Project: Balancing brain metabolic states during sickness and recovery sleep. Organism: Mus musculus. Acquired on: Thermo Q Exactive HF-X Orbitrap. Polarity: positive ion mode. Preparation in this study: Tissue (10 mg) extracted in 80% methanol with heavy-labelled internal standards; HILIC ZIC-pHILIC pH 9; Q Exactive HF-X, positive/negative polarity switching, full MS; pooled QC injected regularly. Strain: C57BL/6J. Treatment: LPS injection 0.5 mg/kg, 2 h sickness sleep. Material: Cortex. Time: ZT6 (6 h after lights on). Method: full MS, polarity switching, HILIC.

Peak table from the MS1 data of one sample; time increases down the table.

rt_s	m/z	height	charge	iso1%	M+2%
486	314.0836	8.5e5	1	16	-
486	151.0387	2.8e5	-	-	-
487	124.0867	5.1e6	-	-	-
487	116.0704	4.1e6	-	-	-
487	122.0840	3.7e6	-	-	-
487	125.0707	2.7e6	-	-	-
487	146.1173	2.3e6	-	-	-
487	137.0455	2.2e6	-	-	-
487	268.1032	1.8e6	-	-	-
487	98.0711	1.3e6	-	-	-
487	192.1079	1.3e6	-	-	-
487	212.0889	1.3e6	-	-	-
487	204.1226	1.2e6	-	-	-
487	160.1329	1.2e6	-	-	-
487	212.0693	1.2e6	1	7	24
487	112.0867	9.5e5	-	-	-
487	182.0809	8.6e5	-	-	-
487	184.0875	7.5e5	-	-	-
487	220.1901	7.1e5	-	-	-
487	101.0707	5.7e5	-	-	-
487	161.0918	5.7e5	-	-	-
487	168.0685	5.5e5	-	-	-
487	132.0653	4.0e5	-	-	-
487	102.0660	4.0e5	-	-	-
487	110.0710	3.8e5	-	-	-
487	139.1188	2.9e5	-	-	-
488	261.1185	4.3e5	-	-	-
488	212.1040	3.3e5	-	-	-
488	176.1278	3.2e5	-	-	-
488	395.1648	2.9e5	-	-	-
490	349.1165	4.8e6	1	11	3
490	155.0699	2.8e5	-	-	-
491	146.9800	6.6e5	-	-	-
493	210.0605	2.2e6	-	-	-
493	174.0394	1.1e6	-	-	-
494	192.0498	5.4e6	1	6	-
494	120.0652	5.3e6	-	-	-
494	234.0764	3.0e6	-	-	-
494	176.9708	2.7e6	-	-	-
494	212.1210	7.4e5	-	-	-
494	176.0914	7.1e5	-	-	-
495	385.1276	5.0e6	1	14	4
495	193.9974	9.9e5	-	-	-
495	148.0601	4.7e5	-	-	-
495	90.0548	4.1e5	-	-	-
496	308.0901	3.4e6	-	-	-
496	125.0708	2.3e6	-	-	-
496	86.0598	1.6e6	-	-	-
496	279.0468	2.7e5	-	-	-
497	177.0389	4.0e6	-	-	-
497	132.1016	3.4e6	-	-	-
497	263.0729	2.4e6	1	9	-
497	74.0598	2.1e6	-	-	-
497	134.0808	1.5e6	-	-	-
497	97.0282	6.2e5	-	-	-
497	169.0491	5.0e5	-	-	-
497	380.9709	3.3e5	-	-	-
497	111.0438	3.1e5	-	-	-
497	376.0156	3.0e5	-	-	-
497	302.9941	3.0e5	-	-	-
499	290.1337	1.8e6	1	12	-
499	212.0885	1.5e6	-	-	-
499	212.1188	1.2e6	-	-	-
499	298.0386	7.5e5	-	-	-
499	187.0596	7.1e5	-	-	-
499	120.0752	6.1e5	-	-	-
499	233.1489	3.8e5	-	-	-
499	212.1040	3.1e5	-	-	-
499	255.0158	2.9e5	-	-	-
500	361.0560	8.2e5	-	-	-
500	95.0125	7.5e5	-	-	-
500	168.0763	7.2e5	-	-	-
500	199.0208	6.4e5	-	-	-
500	223.0806	6.0e5	-	-	-
500	198.9528	5.7e5	-	-	-
500	389.1029	4.8e5	-	-	-
500	129.0179	4.7e5	-	-	-
500	383.0379	4.6e5	-	-	-
500	574.0923	4.1e5	-	-	-
500	263.0016	3.8e5	-	-	-
500	209.0763	2.9e5	-	-	-
501	364.1160	8.1e5	-	-	-
501	360.1486	7.8e5	-	-	-
501	480.1140	6.4e5	-	-	-
501	178.0422	3.4e5	-	-	-
501	276.9977	3.0e5	-	-	-
502	118.1223	1.5e6	-	-	-
502	265.0844	1.4e6	1	13	-
502	296.0966	1.3e6	1	14	-
502	304.0825	4.6e5	-	-	-
502	485.1242	3.2e5	-	-	-
502	220.0809	3.0e5	-	-	-
503	78.0669	2.5e6	-	-	-
503	148.0035	2.3e6	-	-	-
503	166.0859	7.4e5	-	-	-
503	309.0934	5.2e5	-	-	-
503	301.1070	4.5e5	-	-	-
503	301.9849	3.4e5	-	-	-
503	171.0954	3.2e5	-	-	-
503	304.1493	2.8e5	-	-	-
